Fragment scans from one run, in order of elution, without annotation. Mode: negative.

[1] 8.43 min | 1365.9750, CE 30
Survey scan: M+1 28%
- STRONG: 305.9965, 360.8539, 450.8615, 623.5035, 1115.3845

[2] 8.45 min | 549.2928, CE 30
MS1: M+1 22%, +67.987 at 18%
- STRONG: 61.9880, 78.9590, 140.0121, 196.0383, 267.2699, 464.3151, 549.2927
- WEAK: 80.0332, 108.1255, 120.8936, 279.0184, 284.2684, 437.3788, 465.3133

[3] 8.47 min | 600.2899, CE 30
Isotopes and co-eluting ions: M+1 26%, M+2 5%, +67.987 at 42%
- STRONG: 78.9590, 196.0381, 267.2693, 464.3141
- WEAK: 140.0121, 210.1333, 242.7385, 346.9495, 505.1144, 532.2969

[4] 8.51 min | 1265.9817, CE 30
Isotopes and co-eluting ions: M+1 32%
- STRONG: 69.8429, 74.4622, 77.7707, 84.2860, 163.7549, 174.4127, 247.4669, 313.4436, 352.0757, 1026.4139

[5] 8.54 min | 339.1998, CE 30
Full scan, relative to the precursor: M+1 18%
- STRONG: 339.1997
- WEAK: 62.0833, 67.9973, 183.0126, 186.0380

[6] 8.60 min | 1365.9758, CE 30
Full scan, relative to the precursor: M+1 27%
- STRONG: 90.9490, 91.0388, 117.0473, 134.9394, 312.7434, 356.8949, 588.0618, 589.8505, 1168.3024

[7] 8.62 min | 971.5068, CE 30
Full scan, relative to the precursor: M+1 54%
- STRONG: 78.9589, 152.9957
- WEAK: 98.0911, 232.7725, 241.8336, 327.9016

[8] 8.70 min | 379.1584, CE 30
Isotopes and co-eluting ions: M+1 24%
- STRONG: 99.9258, 115.9207, 116.9285, 174.9563, 311.1683, 379.1572
- WEAK: 86.0917, 146.9613, 150.8516, 375.1272

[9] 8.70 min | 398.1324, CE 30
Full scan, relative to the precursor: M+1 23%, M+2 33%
- STRONG: 99.9259, 115.9204, 118.8996, 118.9240, 135.9024, 362.1547, 398.1324
- WEAK: 116.9288, 312.7062

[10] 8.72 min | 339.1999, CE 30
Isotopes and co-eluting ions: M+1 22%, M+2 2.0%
- STRONG: 339.1999
- WEAK: 61.9878, 183.0118, 186.9391, 290.8702, 300.8578

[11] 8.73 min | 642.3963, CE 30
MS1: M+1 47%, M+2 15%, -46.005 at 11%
- STRONG: 99.9258, 279.2328, 362.1558, 395.1539, 642.3931
- WEAK: 52.0362, 74.0382, 77.1012, 92.9512, 104.8483, 115.9206, 156.0923, 238.9242

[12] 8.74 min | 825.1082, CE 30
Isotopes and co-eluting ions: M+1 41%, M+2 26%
- STRONG: 62.0149, 72.9201, 82.0484, 94.9970, 150.0584, 173.0243, 187.0725, 231.0135, 271.2246, 329.0456, 376.4083, 451.4314, 504.9137, 592.5400

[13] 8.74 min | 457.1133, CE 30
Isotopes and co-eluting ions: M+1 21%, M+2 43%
- STRONG: 162.8935, 425.1237
- WEAK: 161.8940, 246.7007, 420.6174

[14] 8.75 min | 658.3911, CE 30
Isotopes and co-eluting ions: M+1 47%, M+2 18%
- STRONG: 99.9255, 115.9207, 116.9285, 379.1577
- WEAK: 57.9901, 198.0149, 344.9830, 363.4173, 452.7455

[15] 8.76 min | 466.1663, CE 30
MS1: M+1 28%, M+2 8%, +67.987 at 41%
- STRONG: 78.9590, 115.9206, 140.0119, 268.2708, 405.2769, 453.1589
- WEAK: 61.9881, 99.9257, 116.9281, 122.8536, 156.0143, 410.1776

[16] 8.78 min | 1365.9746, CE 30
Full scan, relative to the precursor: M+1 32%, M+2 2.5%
- STRONG: 63.0935, 190.9931, 193.8198, 277.0385, 353.1583, 772.1153

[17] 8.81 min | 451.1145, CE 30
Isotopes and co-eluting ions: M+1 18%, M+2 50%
- STRONG: 156.8947, 419.1241
- WEAK: 81.9699, 378.4419

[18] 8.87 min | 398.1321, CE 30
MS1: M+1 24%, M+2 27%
- STRONG: 99.9258, 116.9284, 118.8997, 118.9239, 135.9023, 362.1562, 398.1320
- WEAK: 78.9250, 115.9207, 134.8945, 150.8900, 396.1945

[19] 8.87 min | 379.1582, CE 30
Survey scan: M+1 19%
- STRONG: 99.9258, 115.9205, 116.9286, 174.9562, 311.1684, 379.1579
- WEAK: 146.9613, 252.9125

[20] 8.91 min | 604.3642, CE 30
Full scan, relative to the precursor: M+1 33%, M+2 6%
- STRONG: 61.9881

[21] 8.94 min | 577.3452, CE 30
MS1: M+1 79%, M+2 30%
- STRONG: 146.0822, 216.1672, 277.1216
- WEAK: 52.9091, 214.9643, 460.1726

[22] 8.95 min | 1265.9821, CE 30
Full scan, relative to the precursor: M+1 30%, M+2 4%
- STRONG: 74.1041, 95.0329, 154.9025, 240.1441, 267.1683, 279.7828, 433.4786

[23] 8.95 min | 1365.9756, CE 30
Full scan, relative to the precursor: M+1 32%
- STRONG: 90.8864, 178.8784, 257.2191, 429.7508, 1307.8320

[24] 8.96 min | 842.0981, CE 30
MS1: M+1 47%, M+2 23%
- STRONG: 61.9881
- WEAK: 76.0493, 105.8912, 127.9772, 127.9864, 135.0337, 157.9386, 648.7839

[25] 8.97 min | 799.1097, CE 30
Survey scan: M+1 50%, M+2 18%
- STRONG: 96.9925, 105.0179, 155.0147, 175.0205, 329.0479, 331.0422, 349.0529, 356.7813, 428.4732, 551.2272, 639.8657, 792.1293
- WEAK: 63.0451, 135.0105, 303.7774, 330.0475, 593.4126, 687.2457

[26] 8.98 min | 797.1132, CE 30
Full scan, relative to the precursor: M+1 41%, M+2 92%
- STRONG: 96.9927, 231.0132, 309.0400, 329.0468
- WEAK: 139.1116, 155.0149, 175.0209, 286.0712, 414.3281, 482.2747

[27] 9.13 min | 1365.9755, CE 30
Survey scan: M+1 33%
- STRONG: 59.9251, 66.9043, 176.8986, 413.3913, 535.1061, 550.3784, 618.5859, 663.0991, 743.0917, 851.0353, 1021.2796, 1058.7108, 1066.5062, 1066.7372, 1183.8966, 1204.0956

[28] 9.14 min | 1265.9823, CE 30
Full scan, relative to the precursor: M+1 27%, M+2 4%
- STRONG: 56.9837, 112.0074, 151.0693, 154.0755, 177.9139, 322.8750, 393.3262, 436.7151, 894.8575

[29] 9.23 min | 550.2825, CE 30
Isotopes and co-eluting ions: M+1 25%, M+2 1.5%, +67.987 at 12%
- STRONG: 96.9601, 465.3041, 550.2808
- WEAK: 61.9881, 120.0295, 172.1907, 232.8091

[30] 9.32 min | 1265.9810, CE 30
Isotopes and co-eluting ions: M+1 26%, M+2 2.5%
- STRONG: 113.9473, 129.0444, 182.1726, 193.1752, 292.1590, 570.5843, 883.8851, 1113.9948

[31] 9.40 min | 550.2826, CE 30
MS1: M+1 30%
- STRONG: 96.9600, 465.3040, 550.2820
- WEAK: 61.9879, 156.9399, 522.4008, 545.6625

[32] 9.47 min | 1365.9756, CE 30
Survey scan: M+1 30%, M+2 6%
- STRONG: 53.0731, 203.8764, 322.2657, 369.3875, 375.9373, 463.1841, 1117.2983, 1147.9673

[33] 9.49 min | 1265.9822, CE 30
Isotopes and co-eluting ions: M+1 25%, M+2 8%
- STRONG: 77.0846, 77.0898, 84.8930, 126.9924, 138.9732, 147.8452, 329.7580, 576.0114, 596.1224, 729.6007, 1005.8605, 1050.1462

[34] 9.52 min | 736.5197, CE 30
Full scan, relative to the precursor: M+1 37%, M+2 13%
- STRONG: 736.5192
- WEAK: 300.1559, 305.0385, 349.4007, 473.4644

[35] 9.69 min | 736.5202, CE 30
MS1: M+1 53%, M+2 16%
- STRONG: 736.5197
- WEAK: 51.8030, 91.8093, 99.1417, 203.1187, 554.5466

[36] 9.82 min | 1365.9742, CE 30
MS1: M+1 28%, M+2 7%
- STRONG: 50.9379, 54.9176, 159.0476, 165.2045, 171.9149, 322.3652, 518.5070, 820.7427, 842.1165, 1002.6832, 1097.4985

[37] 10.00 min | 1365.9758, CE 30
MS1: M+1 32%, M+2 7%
- STRONG: 51.0035, 55.9431, 78.0748, 89.0189, 112.8993, 176.0412, 211.0040, 227.2194, 401.2625, 418.3689, 429.3890, 460.5117, 546.1992, 670.3414, 692.8607, 792.3707, 863.5510

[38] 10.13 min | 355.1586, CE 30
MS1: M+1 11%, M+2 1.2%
- STRONG: 99.9259, 115.9206, 116.9287, 355.1581
- WEAK: 77.9286, 293.9717, 301.6925, 304.1214, 343.1582

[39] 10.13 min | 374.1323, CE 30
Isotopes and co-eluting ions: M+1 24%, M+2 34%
- STRONG: 99.9259, 116.9285, 118.8997, 118.9238, 135.9023, 338.1555, 374.1317
- WEAK: 115.9205, 186.0786, 310.2520

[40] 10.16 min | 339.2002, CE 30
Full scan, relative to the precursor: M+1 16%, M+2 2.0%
- STRONG: 339.2010
- WEAK: 61.9880, 65.0913, 105.8665, 183.0116

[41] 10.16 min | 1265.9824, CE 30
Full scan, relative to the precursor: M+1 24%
- STRONG: 84.9668, 115.8384, 243.2627, 468.3015, 1011.9214, 1050.3270, 1223.4520

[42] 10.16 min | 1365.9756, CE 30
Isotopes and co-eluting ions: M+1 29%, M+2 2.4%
- STRONG: 73.2732, 83.2732, 129.7417, 134.2924, 164.0187, 178.9561, 179.7778, 1310.7617

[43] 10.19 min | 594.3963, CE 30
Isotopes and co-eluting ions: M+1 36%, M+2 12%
- STRONG: 99.9257, 255.2321, 338.1557, 594.3932
- WEAK: 61.0004, 129.9505, 214.7700, 463.9674, 473.2100

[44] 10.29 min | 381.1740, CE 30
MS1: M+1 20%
- STRONG: 99.9257, 115.9205, 116.9285, 381.1734
- WEAK: 52.0269, 328.6989, 369.1737

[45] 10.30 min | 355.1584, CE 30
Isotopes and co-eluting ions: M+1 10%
- STRONG: 99.9257, 115.9206, 116.9285, 355.1581
- WEAK: 94.9263, 207.2003, 257.3147

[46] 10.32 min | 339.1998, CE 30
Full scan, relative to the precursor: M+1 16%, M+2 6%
- STRONG: 339.2001
- WEAK: 61.9881, 99.0816, 108.8764, 111.0474, 118.9152, 133.0511, 148.9635, 183.0125, 186.9396, 197.9768, 316.3514

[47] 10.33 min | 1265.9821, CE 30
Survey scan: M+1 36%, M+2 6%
- STRONG: 51.1284, 72.2582, 78.7683, 94.0559, 94.8138, 97.7878, 97.9280, 102.5049, 152.1280, 275.6065

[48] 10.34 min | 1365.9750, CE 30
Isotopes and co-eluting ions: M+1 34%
- STRONG: 82.9598, 82.9812, 121.0655, 136.9849, 141.9450, 294.2437, 296.1039, 589.8115, 916.6971, 1005.0273, 1009.3267, 1123.2372, 1149.5480

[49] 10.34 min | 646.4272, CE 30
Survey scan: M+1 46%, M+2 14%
- STRONG: 99.9258, 281.2488, 364.1724, 646.4278
- WEAK: 61.9831, 89.0559, 116.9287, 210.9476, 211.9248, 277.0660, 641.5448

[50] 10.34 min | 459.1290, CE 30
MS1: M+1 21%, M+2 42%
- STRONG: 162.8934, 427.1388
- WEAK: 161.8944

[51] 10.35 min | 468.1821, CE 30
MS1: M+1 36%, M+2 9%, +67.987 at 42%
- STRONG: 78.9985, 81.0715, 99.9259, 100.0260, 115.9206, 116.9287, 232.9326, 351.2536, 412.1910, 415.2692, 468.1772

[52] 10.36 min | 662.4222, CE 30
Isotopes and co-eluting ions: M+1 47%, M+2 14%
- STRONG: 99.9257, 115.9207, 116.9287, 381.1737
- WEAK: 53.0042, 92.9473, 112.9216, 332.2248, 357.2925, 616.0463

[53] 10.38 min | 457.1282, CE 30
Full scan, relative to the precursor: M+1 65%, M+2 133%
- STRONG: 160.8925, 425.1387
- WEAK: 159.8938

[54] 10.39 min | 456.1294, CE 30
- STRONG: 159.8938, 424.1397
- WEAK: 158.8935

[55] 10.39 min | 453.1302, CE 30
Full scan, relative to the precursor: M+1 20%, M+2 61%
- STRONG: 156.8947, 421.1402
- WEAK: 62.0056, 112.9853, 142.0310, 387.2739

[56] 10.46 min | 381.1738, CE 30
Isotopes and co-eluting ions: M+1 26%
- STRONG: 99.9258, 115.9207, 116.9285, 381.1733
- WEAK: 369.0689, 369.1744

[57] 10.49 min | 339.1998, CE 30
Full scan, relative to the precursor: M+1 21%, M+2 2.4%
- STRONG: 339.1995
- WEAK: 61.9879, 77.0820, 99.0814, 183.0115

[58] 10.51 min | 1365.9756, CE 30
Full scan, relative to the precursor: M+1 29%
- STRONG: 165.8773, 192.0394, 275.8669, 879.2712, 919.3334, 951.7387

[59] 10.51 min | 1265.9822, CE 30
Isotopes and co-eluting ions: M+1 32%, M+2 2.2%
- STRONG: 56.3795, 58.4557, 61.5590, 62.3242, 67.3778, 73.5059, 89.7638, 94.7493, 139.5653, 219.6291, 298.4696

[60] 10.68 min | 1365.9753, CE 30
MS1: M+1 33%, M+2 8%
- STRONG: 83.1125, 93.8716, 325.0762, 1050.4930

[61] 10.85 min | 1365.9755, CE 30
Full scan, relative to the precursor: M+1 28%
- STRONG: 67.1008, 83.9687, 102.0664, 103.8848, 168.9984, 197.8357, 277.6958, 282.2896

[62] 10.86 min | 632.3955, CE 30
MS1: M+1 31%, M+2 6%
- STRONG: 61.9880
- WEAK: 173.9642, 366.3718

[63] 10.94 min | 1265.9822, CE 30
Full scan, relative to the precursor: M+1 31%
- STRONG: 71.8931, 115.9187, 199.7741, 606.7812

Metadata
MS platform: Thermo Q Exactive Orbitrap
Study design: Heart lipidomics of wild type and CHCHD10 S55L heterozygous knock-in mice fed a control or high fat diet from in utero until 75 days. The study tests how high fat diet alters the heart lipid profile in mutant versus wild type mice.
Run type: pooled QC
Method: negative mode
This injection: genotype: WT; material: Heart; sample source: Heart
Title: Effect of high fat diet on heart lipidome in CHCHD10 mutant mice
